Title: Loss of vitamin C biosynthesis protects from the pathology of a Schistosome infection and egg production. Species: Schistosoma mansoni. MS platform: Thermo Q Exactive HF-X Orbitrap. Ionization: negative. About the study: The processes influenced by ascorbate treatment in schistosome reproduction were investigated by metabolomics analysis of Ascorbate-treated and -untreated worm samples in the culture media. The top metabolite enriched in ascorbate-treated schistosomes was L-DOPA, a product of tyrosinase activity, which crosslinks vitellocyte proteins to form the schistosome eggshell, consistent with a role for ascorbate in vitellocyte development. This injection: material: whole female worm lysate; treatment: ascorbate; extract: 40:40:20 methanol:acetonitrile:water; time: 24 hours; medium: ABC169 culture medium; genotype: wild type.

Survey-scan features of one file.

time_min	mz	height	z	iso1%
8.23	337.063	4.2e5	-	-
8.23	331.055	3.9e5	-	-
8.23	353.037	3.5e5	-	-
8.23	510.144	2.3e5	-	-
8.23	497.093	2.2e5	-	-
8.23	513.067	1.5e5	-	-
8.23	283.105	1.5e5	-	-
8.23	535.049	1.4e5	-	-
8.23	213.150	1.2e5	-	-
8.23	213.186	1.1e5	-	-
8.23	188.057	1.1e5	-	-
8.23	271.228	1.0e5	-	-
8.23	211.134	1.0e5	-	-
8.25	161.046	2.8e6	-	-
8.25	168.028	1.6e6	-	-
8.25	247.094	7.5e5	1	14
8.25	134.036	5.9e5	-	-
8.25	305.975	3.3e5	-	-
8.25	184.002	3.0e5	-	-
8.25	147.043	2.7e5	-	-
8.25	228.049	1.9e5	-	-
8.25	334.126	1.8e5	-	-
8.25	329.082	1.8e5	-	-
8.25	246.146	1.7e5	-	-
8.25	185.082	1.3e5	-	-
8.25	187.061	1.3e5	-	-
8.25	265.020	1.3e5	-	-
8.25	404.105	1.3e5	-	-
8.25	137.996	1.2e5	-	-
8.25	344.093	1.1e5	-	-
8.25	519.075	1.0e5	-	-
8.27	343.098	6.1e5	-	-
8.27	337.078	3.1e5	-	-
8.27	137.987	2.4e5	-	-
8.27	261.073	2.0e5	-	-
8.27	250.031	1.8e5	-	-
8.27	375.019	1.7e5	-	-
8.27	266.005	1.7e5	-	-
8.27	343.092	1.6e5	-	-
8.27	137.044	1.3e5	-	-
8.27	248.973	1.3e5	-	-
8.27	255.309	1.1e5	-	-
8.27	705.812	1.1e5	-	-
8.27	366.015	9.5e4	-	-
8.29	230.013	1.4e6	-	-
8.29	301.065	2.7e5	-	-
8.29	295.094	1.3e5	-	-
8.29	306.178	1.1e5	-	-
8.29	280.104	9.7e4	-	-
8.31	129.092	1.2e5	-	-
8.31	127.040	9.4e4	-	-
8.35	154.012	3.7e5	-	-
8.35	168.836	1.7e5	-	-
8.35	258.921	1.4e5	-	-
8.35	305.996	1.3e5	-	-
8.35	231.016	1.2e5	-	-
8.35	181.010	1.2e5	-	-
8.35	172.830	1.0e5	-	-
8.35	272.054	1.0e5	-	-
8.35	184.062	9.6e4	-	-
8.35	247.971	9.5e4	-	-
8.37	287.050	3.1e5	-	-
8.37	236.015	1.6e5	-	-
8.37	251.989	1.3e5	-	-
8.37	283.261	1.0e5	-	-
8.37	114.980	9.6e4	-	-
8.37	214.033	9.6e4	-	-
8.41	428.027	1.2e6	1	13
8.41	487.100	6.1e5	1	16
8.41	547.121	2.6e5	-	-
8.42	239.077	2.4e6	-	-
8.42	134.047	1.6e6	1	6
8.42	172.958	1.3e6	-	-
8.42	74.025	8.4e5	-	-
8.42	233.017	4.9e5	-	-
8.42	210.932	4.3e5	-	-
8.42	132.059	3.5e5	-	-
8.42	194.906	3.1e5	-	-
8.42	326.111	2.9e5	-	-
8.42	170.833	2.1e5	-	-
8.42	247.040	1.8e5	-	-
8.42	265.083	1.6e5	-	-
8.42	429.058	1.6e5	-	-
8.42	232.925	1.5e5	-	-
8.42	189.041	1.4e5	-	-
8.42	100.986	1.4e5	-	-
8.42	132.034	1.4e5	-	-
8.42	356.104	1.3e5	-	-
8.42	175.061	1.2e5	-	-
8.42	286.912	1.1e5	-	-
8.42	235.954	1.1e5	-	-
8.42	137.004	9.6e4	-	-
8.44	208.935	1.1e6	-	-
8.44	158.970	1.1e5	-	-
8.46	257.078	2.6e6	1	9
8.46	218.067	2.1e6	1	7
8.46	135.971	2.1e6	-	-
8.46	147.030	1.2e6	-	-
8.46	174.041	1.1e6	-	-
8.46	134.036	9.3e5	-	-
8.46	191.020	8.4e5	-	-
8.46	185.057	4.5e5	-	-
8.46	170.997	3.3e5	-	-
8.46	139.007	2.8e5	-	-
8.46	170.046	2.6e5	-	-
8.46	173.046	2.0e5	-	-
8.46	191.056	1.4e5	-	-
8.46	248.024	1.2e5	-	-
8.46	202.036	1.2e5	-	-
8.46	503.162	1.1e5	-	-
8.48	152.047	1.2e6	-	-
8.48	164.012	3.9e5	-	-
8.48	132.032	2.8e5	-	-
8.48	291.084	1.6e5	-	-
8.48	271.105	1.3e5	-	-
8.48	273.038	1.2e5	-	-
8.48	309.171	1.2e5	-	-
8.48	673.202	1.1e5	-	-
8.48	186.041	1.1e5	-	-
8.50	239.017	2.2e6	1	5
8.50	329.031	1.3e6	1	13
8.50	472.159	3.3e5	-	-
8.50	165.015	1.9e5	-	-
8.50	120.012	1.5e5	-	-
8.50	296.038	1.4e5	-	-
8.50	379.628	1.4e5	-	-
8.50	204.071	1.4e5	-	-
8.50	351.013	1.2e5	-	-
8.50	101.026	1.1e5	-	-
8.52	188.963	1.5e6	-	-
8.52	361.007	1.2e6	-	-
8.52	266.940	5.1e5	-	-
8.52	232.130	5.1e5	-	-
8.52	215.067	2.9e5	-	-
8.52	282.157	2.4e5	-	-
8.52	179.069	2.0e5	-	-
8.52	450.173	1.9e5	-	-
8.52	283.105	1.8e5	-	-
8.52	357.104	1.8e5	-	-
8.52	88.056	1.7e5	-	-
8.52	260.999	1.6e5	-	-
8.52	225.413	1.5e5	-	-
8.52	326.049	1.2e5	-	-
8.52	327.181	1.1e5	-	-
8.52	224.166	1.1e5	-	-
8.52	131.071	1.0e5	-	-
8.54	247.094	1.6e6	1	11
8.54	165.022	5.2e5	-	-
8.54	192.988	4.0e5	-	-
8.54	334.126	2.6e5	-	-
8.54	178.051	1.8e5	-	-
8.54	119.059	1.7e5	-	-
8.54	571.237	1.6e5	-	-
8.54	188.056	1.6e5	-	-
8.54	144.975	1.1e5	-	-
8.54	137.036	1.1e5	-	-
8.54	208.962	9.7e4	-	-
8.56	217.003	6.5e5	-	-
8.56	173.093	2.4e5	-	-
8.56	313.053	1.1e5	-	-
8.58	179.101	1.8e6	1	7
8.58	179.060	1.3e6	1	15
8.58	179.013	1.1e6	1	11
8.58	179.050	9.0e5	-	-
8.58	165.015	6.9e5	-	-
8.58	325.185	2.5e5	-	-
8.58	379.069	1.9e5	-	-
8.58	125.027	1.9e5	-	-
8.58	165.035	1.6e5	-	-
8.58	406.902	1.3e5	-	-
8.60	154.062	2.4e6	-	-
8.60	168.991	2.3e6	1	6
8.60	359.120	1.1e6	-	-
8.60	261.059	1.0e6	-	-
8.60	129.019	8.4e5	-	-
8.60	555.154	5.5e5	1	30
8.60	260.024	5.1e5	-	-
8.60	85.029	4.9e5	-	-
8.60	242.052	2.9e5	-	-
8.60	546.172	2.5e5	-	-
8.60	71.014	2.5e5	-	-
8.60	349.095	2.4e5	-	-
8.60	165.033	1.7e5	-	-
8.60	116.929	1.7e5	-	-
8.60	297.153	1.6e5	-	-
8.60	194.046	1.4e5	-	-
8.60	223.020	1.3e5	-	-
8.62	258.039	1.6e6	-	-
8.62	141.019	1.5e6	-	-
8.62	165.058	1.2e6	-	-
8.62	239.071	1.1e6	-	-
8.62	282.034	9.4e5	1	13
8.62	159.030	5.8e5	-	-
8.62	221.012	5.8e5	-	-
8.62	143.035	4.5e5	-	-
8.62	225.411	4.4e5	-	-
8.62	237.092	4.3e5	-	-
8.62	205.053	4.2e5	-	-
8.62	77.040	3.6e5	-	-
8.62	239.067	2.9e5	-	-
8.62	199.072	2.6e5	-	-
8.62	261.073	2.2e5	-	-
8.62	470.143	2.1e5	-	-
8.62	463.093	1.7e5	-	-
8.62	170.057	1.7e5	-	-
8.62	116.972	1.6e5	-	-
8.62	171.139	1.5e5	-	-
8.63	125.024	2.9e6	1	8
8.63	323.029	1.7e6	1	10
8.63	99.009	1.6e6	-	-
8.63	300.049	1.5e6	-	-
8.63	239.008	1.2e6	-	-
8.63	239.072	9.3e5	-	-
8.63	547.168	8.9e5	1	25
8.63	113.024	7.7e5	-	-
8.63	239.085	6.3e5	-	-
8.63	93.035	6.1e5	-	-
8.63	97.029	4.1e5	-	-
8.63	145.051	3.8e5	-	-
8.63	275.125	2.9e5	-	-
8.63	308.099	2.7e5	-	-
8.63	297.244	2.4e5	-	-
8.63	503.162	2.4e5	-	-
8.63	317.110	2.3e5	-	-
8.63	300.491	1.8e5	-	-
8.63	95.014	1.7e5	-	-
8.63	265.019	1.7e5	-	-
8.63	162.982	1.7e5	-	-
8.63	113.036	1.6e5	-	-
8.63	471.079	1.6e5	-	-
8.63	392.565	1.5e5	-	-
8.63	339.200	1.5e5	-	-
8.63	94.030	1.2e5	-	-
8.63	77.874	1.1e5	-	-
8.63	327.182	1.0e5	-	-
8.65	179.051	1.1e6	-	-
8.65	197.040	1.0e6	-	-
8.65	239.148	5.7e5	-	-
8.65	554.158	4.5e5	-	-
8.65	179.063	3.8e5	-	-
8.65	177.041	3.0e5	-	-
8.65	225.062	2.5e5	-	-
8.65	122.022	2.3e5	-	-
8.65	278.982	1.9e5	-	-
8.65	129.039	1.8e5	-	-
8.65	83.014	1.7e5	-	-
8.65	580.046	1.5e5	-	-
8.65	113.061	1.3e5	-	-
8.65	157.994	1.3e5	-	-
8.65	563.183	1.3e5	-	-
8.65	77.851	1.3e5	-	-
8.65	77.829	1.2e5	-	-
8.65	201.039	1.1e5	-	-
8.67	166.054	6.7e5	-	-
8.67	202.120	4.1e5	-	-
8.67	171.041	4.0e5	-	-
8.67	111.009	3.3e5	-	-
8.67	123.009	2.3e5	-	-
8.67	385.089	2.0e5	-	-
8.67	383.120	1.9e5	-	-
8.67	445.083	1.7e5	-	-
8.67	243.042	1.4e5	-	-
8.67	88.056	1.3e5	-	-
8.67	148.033	1.2e5	-	-
8.67	155.066	1.2e5	-	-
8.67	223.029	1.2e5	-	-
8.69	382.101	1.8e6	1	12
8.69	164.980	1.5e6	1	11
8.69	260.089	1.0e6	-	-
8.69	179.013	9.8e5	-	-
8.69	290.100	8.5e5	-	-
8.69	219.062	8.2e5	-	-
8.69	274.105	7.5e5	-	-
8.69	360.011	3.8e5	-	-
8.69	335.079	3.5e5	-	-
8.69	77.040	3.1e5	-	-
8.69	269.089	1.7e5	-	-
8.69	357.040	1.6e5	-	-
8.69	181.054	1.3e5	-	-
8.69	159.078	1.3e5	-	-
8.69	338.997	1.2e5	-	-
8.69	300.493	1.1e5	-	-
8.71	221.060	8.6e5	1	19
8.71	277.033	7.9e5	-	-
8.71	87.045	5.3e5	-	-
8.71	189.052	4.4e5	-	-
8.71	246.073	3.5e5	-	-
8.71	673.202	3.3e5	-	-
8.71	260.125	3.2e5	-	-
8.71	98.025	2.7e5	-	-
8.71	207.045	2.6e5	-	-
8.71	403.100	1.8e5	-	-
8.71	330.095	1.5e5	-	-
8.71	180.067	1.4e5	-	-
8.71	148.044	1.0e5	-	-
8.71	298.932	9.6e4	-	-
8.73	171.006	2.6e6	-	-
8.73	165.024	6.6e5	-	-
8.73	193.035	4.9e5	-	-
8.73	274.141	4.0e5	-	-
8.73	374.157	3.0e5	-	-
8.73	311.169	2.5e5	-	-
8.73	201.052	2.2e5	-	-
8.73	285.019	1.8e5	-	-
8.73	265.083	1.8e5	-	-
8.73	95.980	1.4e5	-	-
8.73	299.065	1.3e5	-	-
8.73	362.997	1.2e5	-	-
8.75	74.025	6.8e5	-	-
8.75	88.004	3.8e5	-	-
8.75	248.984	1.9e5	-	-
8.75	165.031	1.8e5	-	-
8.77	101.061	2.2e6	-	-
8.79	165.016	7.4e5	-	-
8.79	131.035	3.0e5	-	-
8.81	343.995	2.8e5	-	-
8.81	571.237	1.9e5	1	54
8.81	141.019	1.7e5	-	-
8.81	459.031	1.1e5	-	-
8.83	225.411	1.8e5	-	-
8.83	401.130	1.7e5	-	-
8.83	102.064	1.4e5	-	-
8.84	306.990	3.4e5	-	-
8.84	276.084	3.4e5	-	-
8.84	173.118	9.9e4	-	-
8.86	174.041	7.1e5	-	-
8.86	341.109	5.3e5	-	-
8.86	89.044	1.9e5	-	-
8.86	185.082	1.1e5	-	-
8.86	157.006	1.0e5	-	-
8.88	228.063	2.7e5	-	-
8.88	96.968	1.7e5	-	-
8.88	243.028	1.6e5	-	-
8.88	421.006	1.3e5	-	-
8.90	323.029	2.9e6	1	9
8.90	101.061	2.2e6	-	-
8.90	445.053	1.4e6	1	14
8.90	352.997	2.3e5	-	-
8.90	413.124	1.3e5	-	-
8.90	356.993	9.5e4	-	-
8.92	291.084	1.4e6	1	13
8.92	493.027	2.2e5	-	-
8.92	303.095	1.7e5	-	-
8.92	354.994	1.4e5	-	-
8.92	103.040	1.0e5	-	-
8.92	401.006	1.0e5	-	-
8.94	153.031	1.0e5	-	-
8.96	324.946	5.1e5	-	-
8.98	338.989	2.9e6	1	5
8.98	246.968	9.7e5	-	-
8.98	335.018	6.6e5	-	-
8.98	103.004	5.2e5	-	-
8.98	398.956	5.1e5	-	-
8.98	429.021	3.1e5	-	-
8.98	228.958	2.1e5	-	-
8.98	165.025	1.8e5	-	-
8.98	268.916	1.2e5	-	-
8.98	766.109	1.0e5	-	-
8.98	225.008	9.9e4	-	-
9.00	628.057	3.3e5	1	28
9.00	461.082	1.6e5	-	-
9.00	644.030	1.6e5	-	-
9.00	340.125	1.4e5	-	-
9.00	463.168	1.3e5	-	-
9.00	458.977	1.3e5	-	-
9.02	302.534	1.6e6	2	21
9.02	326.935	3.7e5	-	-
9.02	726.034	1.8e5	-	-
9.02	462.221	1.7e5	-	-
9.04	399.010	1.3e6	1	7
9.04	266.968	5.4e5	-	-
9.04	382.551	3.1e5	-	-
9.04	270.968	2.2e5	-	-
9.04	665.215	1.0e5	-	-
9.04	308.924	1.0e5	-	-
9.05	145.014	1.1e6	-	-
9.05	165.058	5.9e5	-	-
9.05	400.146	2.5e5	-	-
9.05	449.153	2.5e5	-	-
9.05	207.015	1.6e5	-	-
9.05	395.039	1.3e5	-	-
9.05	175.947	1.2e5	-	-
9.05	224.024	1.0e5	-	-
9.05	606.349	9.5e4	-	-
9.07	135.971	1.7e6	-	-
9.07	308.058	1.5e5	-	-
9.07	348.971	1.4e5	-	-
9.07	101.062	1.2e5	-	-
9.07	248.973	1.2e5	-	-
9.07	328.938	1.1e5	-	-
9.07	330.880	1.0e5	-	-
9.07	494.128	9.5e4	-	-
9.09	174.947	1.7e6	-	-
9.09	156.991	1.2e6	-	-
9.09	326.989	1.1e6	-	-
9.09	178.973	8.9e5	-	-
9.09	459.031	8.1e5	-	-
9.09	216.929	6.7e5	-	-
9.09	386.956	3.7e5	-	-
9.09	112.040	3.3e5	-	-
